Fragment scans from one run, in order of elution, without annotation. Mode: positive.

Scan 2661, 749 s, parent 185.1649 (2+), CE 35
• 176.4891; 100
• 167.7391; 15
• 203.2117; 9
• 149.1158; 5
• 121.1574; 5

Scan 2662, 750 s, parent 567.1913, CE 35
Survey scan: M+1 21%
• 284.0469; 100
• 434.0989; 2

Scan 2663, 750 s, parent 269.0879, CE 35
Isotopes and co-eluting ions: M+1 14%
• 137.0545; 100

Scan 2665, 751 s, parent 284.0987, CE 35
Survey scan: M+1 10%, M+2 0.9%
• 152.0737; 100

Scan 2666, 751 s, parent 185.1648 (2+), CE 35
• 176.4776; 100
• 167.6936; 15
• 203.3174; 10
• 149.1127; 6
• 121.2081; 6

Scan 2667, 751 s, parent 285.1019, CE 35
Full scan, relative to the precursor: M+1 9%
• 153.0667; 100
• 152.0986; 81

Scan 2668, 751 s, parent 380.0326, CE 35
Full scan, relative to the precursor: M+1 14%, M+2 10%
• 311.9284; 100

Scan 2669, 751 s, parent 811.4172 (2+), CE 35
• 736.9438; 100
• 680.2347; 31
• 1165.5289; 15
• 722.8072; 11
• 680.9415; 11
• 788.2593; 10
• 666.4901; 9
• 793.6223; 8
• 737.9552; 7
• 728.1974; 7
• 1066.4487; 6
• 1164.5648; 6
• 788.9278; 6
• 1222.5486; 6
• 1166.5294; 4
• 723.5776; 4
• 1221.6440; 3
• 1065.4644; 3

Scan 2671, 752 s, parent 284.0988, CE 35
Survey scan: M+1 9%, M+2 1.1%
• 152.0389; 100

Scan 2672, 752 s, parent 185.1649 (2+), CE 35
• 176.4680; 100
• 167.7539; 15
• 203.2828; 9
• 149.1724; 6
• 121.2081; 5

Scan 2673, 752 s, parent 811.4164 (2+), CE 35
• 736.9464; 100
• 680.5430; 37
• 788.5341; 19
• 1165.5695; 14
• 722.9288; 14
• 666.2938; 10
• 679.8417; 9
• 793.6966; 7
• 1164.5908; 7
• 1066.4788; 6
• 1222.6125; 6
• 1166.5829; 5
• 728.5225; 5
• 727.7418; 4
• 737.8820; 4
• 794.4747; 4
• 802.0554; 3
• 1065.5754; 3

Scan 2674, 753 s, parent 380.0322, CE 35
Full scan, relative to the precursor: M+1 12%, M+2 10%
• 311.9180; 100

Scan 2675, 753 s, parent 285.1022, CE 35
• 153.0606; 100
• 152.0926; 89
• 267.1570; 3

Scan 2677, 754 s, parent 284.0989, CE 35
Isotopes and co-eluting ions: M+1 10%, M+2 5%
• 152.0594; 100

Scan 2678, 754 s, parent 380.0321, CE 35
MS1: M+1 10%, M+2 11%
• 311.9661; 100

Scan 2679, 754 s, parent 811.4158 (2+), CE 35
• 736.7846; 100
• 680.2615; 56
• 737.4935; 30
• 788.5386; 22
• 1165.5349; 18
• 666.4598; 17
• 680.9776; 16
• 722.7511; 13
• 793.6516; 12
• 1066.5022; 9
• 1164.5806; 9
• 723.5309; 7
• 1222.6432; 7
• 1166.5995; 6
• 728.0799; 5
• 995.3489; 5
• 802.0397; 4
• 1065.4331; 4

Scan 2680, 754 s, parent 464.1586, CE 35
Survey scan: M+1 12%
• 181.0877; 100
• 137.1581; 24
• 301.9791; 17
• 151.1250; 14
• 284.0323; 5
• 301.1870; 2

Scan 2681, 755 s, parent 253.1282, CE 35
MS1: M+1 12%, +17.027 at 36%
• 162.9212; 100
• 145.0659; 32
• 216.9012; 26
• 235.1354; 25
• 199.0238; 25
• 208.2218; 18
• 91.0422; 11
• 207.1311; 9
• 169.1607; 8
• 127.1475; 7
• 236.1137; 7
• 225.1094; 5
• 197.1931; 4
• 157.0364; 4
• 244.2817; 4
• 247.1762; 3
• 151.0601; 3
• 97.0379; 3

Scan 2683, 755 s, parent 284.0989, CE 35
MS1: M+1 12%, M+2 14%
• 152.0914; 100

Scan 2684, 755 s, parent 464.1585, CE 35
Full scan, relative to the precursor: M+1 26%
• 181.0602; 100
• 137.1362; 24
• 302.0145; 17
• 151.1096; 15
• 284.0743; 5
• 301.3688; 2

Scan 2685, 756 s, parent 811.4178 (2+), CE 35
• 736.7694; 100
• 680.2922; 53
• 737.5043; 32
• 1165.4994; 20
• 723.0158; 14
• 666.2805; 14
• 788.3278; 12
• 681.1082; 12
• 793.6607; 11
• 1222.6116; 9
• 1164.5365; 7
• 1066.4587; 7
• 789.1310; 6
• 1166.4766; 6
• 802.2402; 5
• 995.4814; 5
• 728.5832; 4
• 1221.4882; 4

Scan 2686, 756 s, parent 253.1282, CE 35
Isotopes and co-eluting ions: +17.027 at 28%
• 235.1487; 100
• 163.0243; 48
• 208.2433; 37
• 244.0201; 30
• 144.9245; 29
• 207.1909; 26
• 217.1099; 22
• 199.1887; 21
• 197.0847; 18
• 235.9309; 13
• 169.0318; 12
• 91.0015; 11
• 191.8992; 11
• 211.1517; 11
• 241.9016; 10
• 221.1288; 9
• 225.1189; 9
• 248.2684; 8

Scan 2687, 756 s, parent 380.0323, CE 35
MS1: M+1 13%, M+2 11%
• 311.9631; 100

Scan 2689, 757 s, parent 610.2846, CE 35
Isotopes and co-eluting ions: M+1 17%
• 398.2308; 100
• 449.2124; 91
• 448.1716; 51
• 397.1872; 49
• 578.2307; 40
• 195.1603; 16
• 437.1594; 13
• 366.3021; 13
• 369.2815; 11
• 196.1830; 9
• 365.3153; 8
• 436.1649; 7
• 368.3590; 7
• 236.2322; 6
• 593.2679; 4
• 237.1519; 3
• 561.2291; 3
• 367.4224; 2

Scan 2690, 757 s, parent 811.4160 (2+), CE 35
• 736.7667; 100
• 680.2264; 49
• 737.4743; 29
• 788.4642; 23
• 1165.5618; 19
• 666.2269; 14
• 680.9865; 13
• 722.7710; 10
• 1222.5167; 9
• 1066.5081; 9
• 1164.4595; 8
• 793.9908; 7
• 723.4702; 5
• 1166.5502; 5
• 728.5188; 5
• 666.8868; 4
• 995.3729; 4
• 727.7310; 4

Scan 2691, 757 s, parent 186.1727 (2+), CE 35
• 177.3563; 100
• 168.6746; 21

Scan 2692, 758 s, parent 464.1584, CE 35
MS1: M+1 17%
• 181.0621; 100
• 301.9064; 24
• 137.1631; 23
• 151.0406; 15
• 284.1215; 5
• 252.1253; 2

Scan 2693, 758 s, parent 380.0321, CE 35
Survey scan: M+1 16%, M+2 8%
• 311.9086; 100

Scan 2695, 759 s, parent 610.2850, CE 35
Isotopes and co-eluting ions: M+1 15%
• 398.2528; 100
• 449.1973; 98
• 397.2248; 48
• 448.2736; 45
• 578.3101; 32
• 437.2695; 13
• 195.0752; 13
• 366.1992; 12
• 369.2185; 9
• 365.2825; 9
• 368.2915; 8
• 236.2100; 7
• 436.1859; 6
• 577.7086; 6
• 196.1632; 6
• 593.2764; 4
• 237.2622; 4
• 592.2802; 4

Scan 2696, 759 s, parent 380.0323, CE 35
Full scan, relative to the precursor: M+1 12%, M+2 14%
• 311.9669; 100

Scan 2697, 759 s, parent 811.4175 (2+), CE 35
• 736.8994; 100
• 680.3494; 50
• 788.5151; 18
• 1165.4873; 15
• 723.0977; 10
• 666.5499; 10
• 793.6404; 7
• 1066.4725; 6
• 1164.4951; 6
• 802.0403; 5
• 722.4975; 5
• 1222.5450; 5
• 1166.5378; 4
• 728.5154; 4
• 1065.4563; 4
• 1221.5017; 4
• 794.4062; 3
• 737.9397; 3

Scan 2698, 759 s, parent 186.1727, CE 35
• 160.1625; 100
• 151.1410; 61
• 149.1525; 52
• 133.1259; 48
• 150.1053; 40
• 120.8827; 24
• 157.9697; 17
• 169.9655; 16
• 144.0925; 12
• 102.0980; 9
• 99.9517; 6
• 102.8694; 5
• 162.9905; 5
• 112.1533; 4
• 126.1301; 3

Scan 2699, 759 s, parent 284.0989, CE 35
• 152.0721; 100
• 266.8401; 6
• 266.1681; 2

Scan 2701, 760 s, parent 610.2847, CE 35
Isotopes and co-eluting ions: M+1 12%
• 398.1843; 100
• 449.2485; 99
• 397.1829; 53
• 448.1672; 53
• 578.2080; 32
• 437.1921; 15
• 195.0738; 14
• 366.3002; 11
• 369.2606; 9
• 368.3286; 7
• 236.1660; 7
• 365.1955; 7
• 196.1903; 6
• 436.0692; 6
• 592.2512; 4
• 577.4035; 3
• 593.1882; 3
• 237.2769; 3

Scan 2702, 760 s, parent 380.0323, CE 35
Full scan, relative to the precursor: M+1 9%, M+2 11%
• 311.9736; 100

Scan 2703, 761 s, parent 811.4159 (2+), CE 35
• 736.7991; 100
• 680.2054; 50
• 737.5452; 38
• 788.5113; 20
• 1165.4810; 18
• 681.0025; 15
• 666.3122; 14
• 722.8210; 12
• 1222.5209; 9
• 1066.3635; 8
• 1164.4514; 7
• 723.5250; 7
• 793.9616; 6
• 1065.4265; 5
• 1166.4475; 5
• 793.2985; 5
• 802.2751; 4
• 667.0474; 4

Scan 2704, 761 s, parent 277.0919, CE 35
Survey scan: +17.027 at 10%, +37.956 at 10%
• 115.1203; 100
• 259.0628; 54
• 235.2556; 23
• 249.0099; 22
• 187.1118; 13
• 231.0896; 13
• 204.9605; 12
• 177.1876; 5
• 241.1445; 4
• 217.2269; 4
• 175.1147; 4
• 263.7814; 4
• 236.9498; 4
• 261.0641; 3
• 230.1319; 2

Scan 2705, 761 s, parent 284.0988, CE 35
• 152.0650; 100
• 266.8868; 6
• 105.0574; 3
• 169.1633; 2
• 266.2861; 2

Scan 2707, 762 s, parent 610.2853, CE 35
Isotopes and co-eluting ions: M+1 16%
• 398.2581; 100
• 449.2218; 97
• 448.2268; 48
• 397.2733; 46
• 578.2924; 33
• 195.1101; 16
• 366.1957; 11
• 437.2291; 10
• 369.2874; 10
• 368.2064; 8
• 436.3039; 7
• 365.2092; 7
• 236.2027; 6
• 196.0971; 6
• 577.4538; 5
• 593.3148; 5
• 435.2780; 4
• 237.2652; 4

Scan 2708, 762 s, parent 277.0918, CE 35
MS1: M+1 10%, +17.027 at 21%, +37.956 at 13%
• 115.0493; 100
• 259.0942; 37
• 235.2123; 28
• 231.0878; 11
• 205.1526; 7
• 249.0263; 6
• 186.9336; 6
• 177.2265; 5
• 174.8714; 4
• 221.0747; 3
• 270.9626; 2
• 203.1597; 2

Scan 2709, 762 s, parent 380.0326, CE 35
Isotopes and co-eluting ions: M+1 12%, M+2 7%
• 311.9620; 100

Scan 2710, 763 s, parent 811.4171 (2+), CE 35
• 736.7896; 100
• 680.3879; 54
• 737.4542; 35
• 788.5322; 18
• 722.9918; 16
• 1165.4888; 16
• 666.2683; 15
• 793.9633; 9
• 1066.5680; 8
• 1222.5437; 7
• 1164.4446; 7
• 802.2669; 5
• 1166.4749; 5
• 1221.5634; 5
• 994.5432; 4
• 727.7543; 4
• 995.4345; 4
• 666.9775; 4

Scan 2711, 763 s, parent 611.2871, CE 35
• 450.2338; 100
• 399.2748; 80
• 449.2386; 59
• 398.2495; 54
• 579.1921; 43
• 397.2260; 29
• 448.1933; 16
• 438.1942; 13
• 195.0965; 11
• 367.4059; 11
• 196.2124; 10
• 437.2482; 9
• 366.2540; 7
• 370.2551; 7
• 369.2267; 7
• 593.3392; 6
• 236.2326; 6
• 197.2281; 6

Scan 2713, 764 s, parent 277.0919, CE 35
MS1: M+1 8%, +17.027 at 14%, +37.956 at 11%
• 115.0766; 100
• 259.1042; 10
• 235.2715; 6
• 87.1130; 5
• 177.1328; 4

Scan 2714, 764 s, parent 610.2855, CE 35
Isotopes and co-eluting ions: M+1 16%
• 398.2814; 100
• 449.2214; 92
• 448.2524; 50
• 397.2585; 42
• 578.2421; 37
• 366.2166; 16
• 195.0533; 13
• 437.2672; 10
• 369.2109; 9
• 236.1989; 8
• 436.2515; 8
• 365.2126; 7
• 368.2111; 6
• 196.1581; 6
• 593.3578; 4
• 592.3597; 3
• 405.1850; 3
• 192.1706; 3

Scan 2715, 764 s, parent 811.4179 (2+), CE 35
• 737.0479; 100
• 680.3289; 60
• 788.4921; 23
• 736.4430; 19
• 1165.4954; 18
• 723.0084; 13
• 666.1974; 12
• 793.6476; 12
• 737.9302; 8
• 1222.5067; 7
• 1164.4889; 7
• 728.5402; 6
• 1066.5081; 6
• 1166.5332; 5
• 681.3608; 5
• 667.0964; 5
• 1065.4365; 4
• 995.4533; 4

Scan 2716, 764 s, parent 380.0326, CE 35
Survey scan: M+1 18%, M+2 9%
• 311.9117; 100

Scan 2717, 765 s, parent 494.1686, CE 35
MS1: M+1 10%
• 211.1390; 100
• 331.8128; 25
• 167.0687; 14
• 181.2131; 10
• 149.1911; 2

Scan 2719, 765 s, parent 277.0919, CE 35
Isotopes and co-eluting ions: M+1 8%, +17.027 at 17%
• 115.0270; 100
• 259.0979; 7
• 235.1852; 5
• 176.9884; 3

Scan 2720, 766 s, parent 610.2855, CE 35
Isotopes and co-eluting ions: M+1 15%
• 398.2634; 100
• 449.2724; 89
• 397.2729; 46
• 448.2512; 43
• 578.3896; 34
• 437.1680; 12
• 195.0380; 11
• 366.2662; 11
• 369.1817; 10
• 196.0426; 7
• 436.3126; 6
• 368.2128; 6
• 236.2280; 5
• 577.7230; 4
• 593.2912; 3
• 592.2188; 3
• 224.2321; 3
• 337.1509; 2

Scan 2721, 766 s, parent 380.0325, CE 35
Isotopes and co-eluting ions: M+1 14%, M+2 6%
• 311.9677; 100

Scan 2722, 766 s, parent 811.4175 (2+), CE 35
• 736.7193; 100
• 680.5176; 50
• 737.4822; 31
• 1165.4635; 21
• 788.4454; 21
• 722.9603; 13
• 666.1719; 12
• 679.8101; 11
• 1164.5129; 10
• 1222.5569; 9
• 1066.4683; 7
• 793.3055; 6
• 794.1395; 6
• 1166.4810; 5
• 1065.4885; 5
• 801.8064; 4
• 728.5391; 4
• 1221.5244; 3

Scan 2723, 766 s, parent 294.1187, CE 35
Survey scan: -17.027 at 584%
• 249.0204; 100
• 132.1449; 6
• 276.0015; 5
• 231.1024; 3
• 284.9108; 3
• 282.1407; 3
• 172.9250; 2
• 223.1110; 2

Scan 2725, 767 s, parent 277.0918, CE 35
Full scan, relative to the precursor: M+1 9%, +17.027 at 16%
• 115.0400; 100
• 259.1549; 16
• 235.1977; 16
• 249.0526; 8
• 205.1770; 6
• 177.1204; 5
• 231.0541; 3
• 187.0558; 3

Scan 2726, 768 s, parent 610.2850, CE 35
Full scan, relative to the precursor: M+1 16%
• 449.1741; 100
• 398.2163; 99
• 397.2205; 48
• 448.1735; 43
• 578.2495; 35
• 195.0590; 15
• 369.2674; 13
• 437.2046; 13
• 366.2346; 12
• 436.1555; 8
• 196.1194; 6
• 365.1912; 6
• 236.1686; 6
• 592.1885; 5
• 368.2771; 5
• 593.3109; 4
• 577.6326; 3
• 237.2858; 3

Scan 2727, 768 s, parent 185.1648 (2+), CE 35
• 176.4315; 100
• 167.7115; 11
• 203.1749; 11
• 149.1516; 6
• 121.0852; 6

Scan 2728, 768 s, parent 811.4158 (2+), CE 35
• 736.9218; 100
• 680.2021; 37
• 1165.4716; 16
• 788.3255; 16
• 722.7613; 12
• 666.2281; 10
• 680.9781; 9
• 1066.5146; 8
• 1164.4485; 7
• 1222.4937; 7
• 793.5682; 6
• 728.1928; 5
• 789.0639; 5
• 1166.5308; 5
• 666.9272; 4
• 723.3737; 4
• 995.4055; 4
• 737.9157; 4

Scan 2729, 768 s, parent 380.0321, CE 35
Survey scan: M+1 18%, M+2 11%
• 311.9500; 100

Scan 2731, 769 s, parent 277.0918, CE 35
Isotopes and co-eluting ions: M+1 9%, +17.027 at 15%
• 115.0488; 100
• 235.1895; 6
• 87.1084; 5
• 259.1287; 4
• 177.1703; 2
• 231.1743; 2

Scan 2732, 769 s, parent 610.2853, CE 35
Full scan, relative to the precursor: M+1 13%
• 398.2511; 100
• 449.1602; 88
• 397.2268; 47
• 448.1660; 42
• 578.2503; 36
• 195.0916; 15
• 437.2166; 14
• 366.2663; 14
• 369.2517; 9
• 236.2044; 6
• 436.2820; 6
• 196.1521; 6
• 365.2551; 6
• 368.1810; 6
• 593.3112; 4
• 435.4805; 4
• 237.2138; 4
• 592.3071; 4

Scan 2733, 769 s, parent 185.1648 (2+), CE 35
• 176.4642; 100
• 203.3029; 10
• 167.6041; 10
• 149.1800; 8
• 121.2109; 6

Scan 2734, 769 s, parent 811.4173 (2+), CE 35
• 736.9322; 100
• 680.2560; 32
• 1165.4900; 15
• 680.9658; 13
• 788.2684; 12
• 666.5317; 11
• 1164.4221; 8
• 1222.4882; 7
• 722.7522; 7
• 794.1038; 7
• 788.8775; 6
• 728.0107; 6
• 1066.4915; 5
• 802.0965; 4
• 793.3200; 4
• 1065.5947; 4
• 1166.5387; 4
• 995.4440; 3

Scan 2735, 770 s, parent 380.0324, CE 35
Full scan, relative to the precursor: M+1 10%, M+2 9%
• 311.9257; 100

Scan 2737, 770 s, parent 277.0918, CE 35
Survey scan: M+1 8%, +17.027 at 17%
• 115.0724; 100
• 235.1112; 31
• 259.0708; 22
• 187.0599; 16
• 231.0682; 12
• 177.1736; 9
• 249.1134; 8
• 87.0901; 5
• 268.0149; 5
• 205.0153; 4
• 257.1075; 3
• 232.9382; 3

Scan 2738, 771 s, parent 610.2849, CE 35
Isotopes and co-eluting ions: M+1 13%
• 398.2586; 100
• 449.2468; 92
• 448.2483; 44
• 397.2139; 39
• 578.2050; 38
• 195.1068; 16
• 437.2838; 15
• 366.2007; 10
• 369.2438; 9
• 365.2401; 9
• 236.2047; 8
• 436.1987; 7
• 196.0438; 7
• 368.1725; 6
• 237.1983; 5
• 593.2672; 5
• 592.2757; 4
• 435.3152; 4

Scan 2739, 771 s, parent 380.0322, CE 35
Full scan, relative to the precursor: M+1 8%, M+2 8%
• 311.9105; 100

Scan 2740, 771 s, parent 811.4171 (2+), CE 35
• 736.9623; 100
• 680.2549; 48
• 788.5303; 21
• 681.0037; 15
• 1165.5621; 14
• 722.7950; 12
• 736.2945; 12
• 666.2411; 11
• 1164.6202; 8
• 1066.5291; 8
• 728.0594; 7
• 793.5840; 7
• 1222.6554; 6
• 1166.5160; 5
• 667.0413; 4
• 802.2020; 4
• 723.4548; 4
• 737.9099; 3

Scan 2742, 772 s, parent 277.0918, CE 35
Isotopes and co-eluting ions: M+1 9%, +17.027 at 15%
• 115.0318; 100
• 235.1476; 9
• 177.1953; 4
• 259.0273; 4
• 249.0575; 3
• 231.0070; 2

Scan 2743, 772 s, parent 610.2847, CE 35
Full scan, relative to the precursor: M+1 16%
• 449.2256; 100
• 398.2354; 99
• 448.2537; 54
• 397.2274; 50
• 578.2957; 40
• 437.2095; 14
• 195.1269; 14
• 369.2080; 13
• 366.2440; 12
• 436.1732; 7
• 236.2639; 7
• 196.2179; 6
• 365.1865; 6
• 368.3507; 6
• 577.6731; 4
• 337.2403; 4
• 174.0906; 4
• 592.2858; 3

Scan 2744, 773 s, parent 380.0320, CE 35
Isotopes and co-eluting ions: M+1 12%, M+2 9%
• 311.9792; 100

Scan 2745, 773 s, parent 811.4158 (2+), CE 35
• 736.7360; 100
• 680.2612; 46
• 737.4507; 25
• 1165.5392; 19
• 681.0103; 18
• 788.3734; 17
• 722.8181; 15
• 666.1459; 13
• 793.6135; 10
• 1164.4955; 9
• 1222.5176; 8
• 1066.4800; 7
• 789.0374; 6
• 728.1689; 6
• 1166.6193; 5
• 802.0741; 5
• 723.5327; 5
• 1065.3580; 4

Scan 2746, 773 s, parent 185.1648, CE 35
• 149.1011; 100
• 121.0978; 56
• 162.1550; 6
• 146.1005; 4
• 168.1934; 3
• 107.0585; 3

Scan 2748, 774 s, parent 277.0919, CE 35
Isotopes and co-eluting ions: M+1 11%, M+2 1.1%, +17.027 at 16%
• 115.0244; 100
• 235.1400; 3

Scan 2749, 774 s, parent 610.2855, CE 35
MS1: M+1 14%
• 398.2209; 100
• 449.1779; 95
• 448.2878; 53
• 397.2302; 45
• 578.2025; 38
• 195.1399; 18
• 366.1259; 14
• 437.1453; 13
• 369.3418; 11
• 368.4143; 7
• 196.1483; 7
• 365.2484; 7
• 237.2197; 5
• 236.2075; 5
• 436.1518; 5
• 593.1599; 4
• 592.2413; 4
• 435.3989; 3

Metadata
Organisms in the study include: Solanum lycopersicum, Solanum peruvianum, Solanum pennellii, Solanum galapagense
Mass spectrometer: LTQ-FT (Thermo Fisher Scientific)
Sample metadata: tissue: fruit; cultivar: LA1408; organism: Solanum galapagense
Title: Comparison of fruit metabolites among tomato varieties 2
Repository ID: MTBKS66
